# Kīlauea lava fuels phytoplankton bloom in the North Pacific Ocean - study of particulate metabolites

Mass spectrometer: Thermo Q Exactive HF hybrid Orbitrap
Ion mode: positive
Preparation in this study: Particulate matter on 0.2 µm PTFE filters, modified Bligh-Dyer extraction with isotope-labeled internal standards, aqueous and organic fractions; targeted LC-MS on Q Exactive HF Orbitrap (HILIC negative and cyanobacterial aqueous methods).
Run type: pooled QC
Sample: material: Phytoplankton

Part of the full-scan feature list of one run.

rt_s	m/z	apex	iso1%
42	278.8932	1.3e6	-
42	462.7801	1.3e6	-
42	578.6977	1.3e6	-
42	496.7474	1.2e6	-
42	634.6592	1.2e6	-
42	410.8561	1.2e6	-
42	436.7915	1.1e6	-
42	528.7707	1.1e6	-
42	556.7032	1.0e6	-
42	352.8974	1.0e6	-
42	272.9443	1.0e6	-
42	636.6562	9.9e5	-
42	404.8215	9.9e5	-
42	586.7293	9.8e5	-
43	140.0681	5.3e7	5
43	104.1074	4.4e7	5
43	236.0715	6.1e6	9
43	226.9514	5.5e6	-
43	154.0838	3.6e6	-
43	157.0294	2.4e6	-
43	137.0631	2.1e6	-
43	135.0474	7.7e7	5
43	121.0684	2.7e6	-
43	132.1020	2.5e7	6
43	98.0581	1.1e7	-
43	165.0634	1.7e6	-
43	269.1251	1.7e6	-
44	193.1547	1.8e6	-
44	116.0709	1.6e6	-
44	151.1441	3.6e7	6
44	143.0815	1.7e7	6
44	179.0736	1.4e7	8
44	162.1124	5.8e6	7
44	126.1366	2.7e6	-
44	165.0580	2.6e6	-
44	176.1281	2.3e6	-
45	118.0865	6.5e7	5
45	125.9864	4.9e6	-
45	526.6170	1.2e6	-
45	338.7965	1.0e6	-
45	179.0048	2.0e6	-
45	134.0813	1.2e6	-
45	147.0474	1.2e6	-
46	146.1175	2.8e7	8
46	245.1133	3.0e6	-
46	144.1019	1.4e7	7
46	164.0669	3.9e6	6
46	353.0557	2.2e6	10
46	246.0973	2.2e6	-
46	375.0377	1.8e6	-
46	268.0792	1.4e6	-
46	206.1388	1.3e6	-
46	123.0405	2.4e7	13
46	94.0456	6.9e6	-
46	141.0509	5.5e6	-
46	100.0248	3.9e6	15
46	143.9968	2.4e6	-
46	95.0443	1.4e6	-
46	90.5264	1.4e6	-
46	254.9868	1.1e6	25
46	397.0197	1.1e6	-
46	94.5460	1.1e6	-
46	244.9581	1.0e6	-
47	160.0369	2.2e6	-
47	152.0706	2.2e6	-
47	155.0815	8.2e6	7
47	138.0550	7.0e7	8
47	141.0658	2.1e6	-
47	158.1176	1.5e6	-
48	222.8791	2.5e6	-
48	280.8378	1.5e6	-
48	282.8348	1.0e6	-
48	340.7935	9.9e5	-
48	201.1234	2.9e6	9
48	157.0972	2.4e6	7
48	161.0631	1.0e6	-
49	164.9205	9.5e6	-
49	329.1345	1.9e6	14
49	151.0615	2.4e6	6
49	95.0496	1.5e6	-
50	212.1394	4.5e6	10
50	170.1176	2.7e6	9
51	168.0961	1.9e6	-
51	150.0775	1.8e6	-
52	124.0414	1.8e6	-
52	246.0973	3.5e6	10
52	268.0792	1.0e6	-
52	142.9386	2.6e6	-
52	112.0509	1.8e6	-
52	153.0738	1.7e7	6
52	193.0894	1.4e7	9
52	171.0843	1.4e7	6
52	160.1332	5.0e6	8
52	131.0704	3.4e6	-
52	303.1551	1.8e6	12
52	154.0771	1.4e6	-
52	172.0877	1.1e6	-
53	166.0863	8.0e6	8
53	204.1231	5.9e6	10
53	133.0990	3.9e6	6
53	95.0496	2.1e6	-
53	124.0395	4.3e6	7
53	158.1176	1.9e6	-
53	189.0758	1.8e6	-
53	132.1020	7.7e6	6
53	182.0673	3.6e6	-
53	271.1289	2.7e6	11
53	139.0502	2.4e6	-
53	130.0500	9.8e5	-
54	329.1345	8.6e6	14
54	245.0988	1.4e6	21
54	136.0618	2.1e7	5
54	167.0229	1.9e6	-
54	189.0049	1.7e6	-
54	288.1919	1.1e6	13
54	204.0656	1.1e6	13
54	227.0815	1.0e6	-
54	202.0325	1.0e6	-
55	174.0387	8.9e6	5
55	153.0537	1.1e6	-
55	152.0566	6.2e7	6
55	173.0785	1.3e7	6
55	151.0965	2.1e6	-
55	169.0357	2.0e6	-
56	285.1445	1.1e7	14
56	123.0554	2.8e6	6
58	180.1019	8.5e6	10
59	182.0812	4.8e6	9
59	136.0758	1.5e6	9
59	180.0516	1.5e6	5
59	165.0547	1.0e6	11
59	357.1658	5.1e6	18
60	218.1387	1.0e6	10
61	121.0399	3.1e6	6
61	186.1125	2.0e6	8
61	139.0502	1.9e6	6
61	260.1130	2.0e6	11
62	273.0892	6.0e6	10
62	268.1040	1.4e7	11
62	136.0618	2.4e6	6
63	217.1047	1.1e7	8
63	195.1228	3.0e6	8
64	137.0458	1.1e7	5
64	168.0516	2.5e6	5
64	95.0496	2.0e6	-
65	157.0836	5.8e6	6
65	257.1860	1.1e6	13
66	164.0567	2.2e6	6
67	174.1365	2.3e6	8
67	128.1312	1.2e6	7
68	166.0863	5.7e6	9
68	120.0810	4.7e6	8
70	285.1445	6.2e6	14
70	95.0496	2.4e6	-
70	252.1092	1.1e6	11
71	120.0238	9.9e5	-
73	157.0836	3.8e6	6
73	95.0496	2.6e6	-
73	135.1017	1.6e6	6
74	158.9614	1.4e6	3
75	120.0238	1.1e6	-
77	194.1177	2.0e6	11
79	261.1310	3.3e6	10
79	239.1490	2.9e6	11
79	256.1756	1.1e6	11
79	100.0762	1.6e6	5
84	120.0238	1.0e6	-
85	239.1755	1.8e6	11
86	120.0238	1.1e6	-
87	95.0496	2.3e6	-
89	120.0238	1.1e6	-
96	120.0238	1.1e6	-
97	114.0917	2.2e6	6
98	300.2017	2.7e6	11
98	283.1752	1.5e6	12
98	305.1572	1.1e6	12
99	120.0238	1.1e6	-
107	120.0238	1.1e6	-
108	130.1592	1.1e6	8
110	120.0238	1.1e6	-
111	113.9640	2.7e6	-
112	214.0895	3.7e7	11
112	95.0496	2.8e6	-
112	158.0270	1.9e6	6
112	141.0005	1.3e6	-
112	120.0238	1.2e6	-
114	120.0238	1.2e6	-
116	208.1161	9.8e5	8
117	188.0706	1.8e6	11
117	205.0973	1.6e6	11
119	120.0238	1.2e6	3
120	120.0238	1.2e6	-
124	149.0234	1.1e6	8
126	344.2281	2.9e6	15
130	120.0238	1.2e6	-
136	120.0238	1.2e6	-
142	148.1057	6.1e7	1
142	165.1324	1.1e7	4
142	149.1092	6.5e6	1
142	166.1358	1.2e6	5
142	147.0996	4.7e6	-
143	158.0029	1.1e6	-
143	120.0238	1.2e6	-
145	120.0238	1.2e6	-
149	120.0238	1.2e6	-
156	178.1338	3.5e6	11
168	388.2541	1.8e6	17
177	120.0238	1.3e6	-
179	163.1329	1.0e6	9
204	158.0029	1.0e6	-
218	432.2806	1.7e6	20
235	199.9880	1.0e6	-
236	170.1176	1.2e6	10
242	199.9880	1.0e6	-
246	158.0029	1.1e6	-
246	199.9880	9.8e5	-
249	476.3070	1.5e6	20
249	199.9880	1.0e6	-
253	95.0496	1.9e6	-
255	383.1531	3.6e6	14
255	158.0029	1.1e6	-
259	144.9821	5.7e7	4
259	121.9664	2.3e6	2
259	103.9559	1.4e6	3
259	158.0029	1.2e6	-
261	199.9880	1.1e6	-
263	199.9880	1.1e6	6
265	199.9880	1.0e6	-
267	567.3743	1.2e6	31
268	158.0029	1.1e6	-
268	199.9880	1.1e6	-
274	95.0496	9.8e5	-
274	199.9880	1.1e6	-
288	199.9880	1.1e6	-
291	199.9880	1.1e6	-
297	199.9880	9.8e5	-
298	181.1020	6.1e6	11
298	134.0904	1.5e6	9
298	135.0966	1.0e6	13
304	199.9880	1.1e6	-
336	143.0396	2.7e6	-
344	111.0205	1.4e6	-
348	172.9564	1.5e6	4
348	111.0206	1.3e6	-
390	200.1466	1.4e6	11
396	111.0206	1.1e6	-
401	97.9918	3.7e6	2
409	111.0206	1.3e6	-
424	167.0128	9.8e6	-
442	111.0206	1.2e6	-
460	246.2429	2.3e6	-
463	111.0206	1.2e6	-
466	188.0618	1.9e6	16
467	111.0206	1.1e6	-
473	111.0207	1.1e6	-
475	111.0205	1.2e6	-
476	255.1591	1.4e6	13
478	226.1801	3.3e6	13
478	244.1908	2.7e6	14
500	182.1361	9.9e5	-
509	123.0406	1.2e6	-
517	311.1855	1.8e6	17
527	123.0406	1.2e6	-
531	102.5359	2.2e6	-
539	314.1851	1.5e6	21
544	111.0395	4.4e6	-
544	274.2739	5.8e7	17
544	208.0395	3.7e6	-
546	123.0406	1.3e6	-
546	139.0179	1.1e7	-
546	230.2479	2.4e6	14
546	164.0669	1.6e6	-
551	123.0406	1.3e6	-
557	123.0406	1.2e6	-
561	156.9907	1.6e6	4
561	123.0406	1.2e6	-
561	102.0343	2.3e7	-
561	182.9852	7.5e6	2
561	196.0169	5.7e6	7
561	111.0206	4.3e6	-
561	113.9640	2.3e6	-
561	112.0183	1.7e6	-
561	215.9801	1.6e6	3
561	139.9880	1.2e6	-
561	138.9954	1.2e6	-
561	109.5220	1.2e6	-
561	224.0118	1.2e6	-
562	110.0204	4.6e7	0
562	110.5220	3.9e6	-
562	98.5125	2.6e6	-
562	131.5337	2.2e6	-
562	130.5335	1.3e6	-
562	110.5207	1.1e6	-
562	154.9902	2.8e7	4
562	213.9830	4.8e6	6
562	172.9564	3.3e6	4
562	109.0228	2.8e6	4
562	152.9950	1.8e6	-
562	196.0480	1.4e6	17
563	123.0406	1.3e6	-
564	118.0654	5.3e6	9
564	194.1177	1.4e6	-
566	145.0352	1.9e6	-
566	123.0406	1.2e6	-
576	415.2117	1.7e6	26
576	432.2384	1.2e6	27
578	111.0206	1.1e6	-
579	123.0406	1.3e6	-
582	123.0406	1.3e6	13
586	111.0206	1.3e6	-
589	111.0206	1.1e6	-
594	111.0206	2.0e6	-
594	131.5337	1.2e6	-
601	123.0406	1.3e6	-
602	180.0445	2.6e6	-
603	123.0406	1.3e6	-
610	302.3054	1.2e6	18
635	123.0406	1.1e6	-
640	123.0406	1.2e6	-
645	123.0406	1.2e6	-
649	111.0206	1.0e6	-
651	123.0406	1.1e6	-
652	122.5473	1.4e7	1
654	123.0406	1.1e6	-
654	173.0302	1.1e6	-
658	313.1436	2.3e6	21
658	149.0234	1.4e6	8
660	123.0406	1.1e6	14
676	123.0406	1.0e6	-
680	123.0406	1.0e6	-
684	123.0490	1.6e6	-
687	123.0406	1.1e6	-
696	123.0406	1.0e6	-
703	270.2793	9.9e5	16
713	123.0406	9.8e5	-
715	425.2877	1.0e6	24
734	198.0107	2.5e6	-
759	111.0205	1.0e6	-
866	537.5359	1.6e6	36
888	565.5672	1.3e6	-
894	663.4541	1.3e6	43
911	94.0456	2.3e6	-
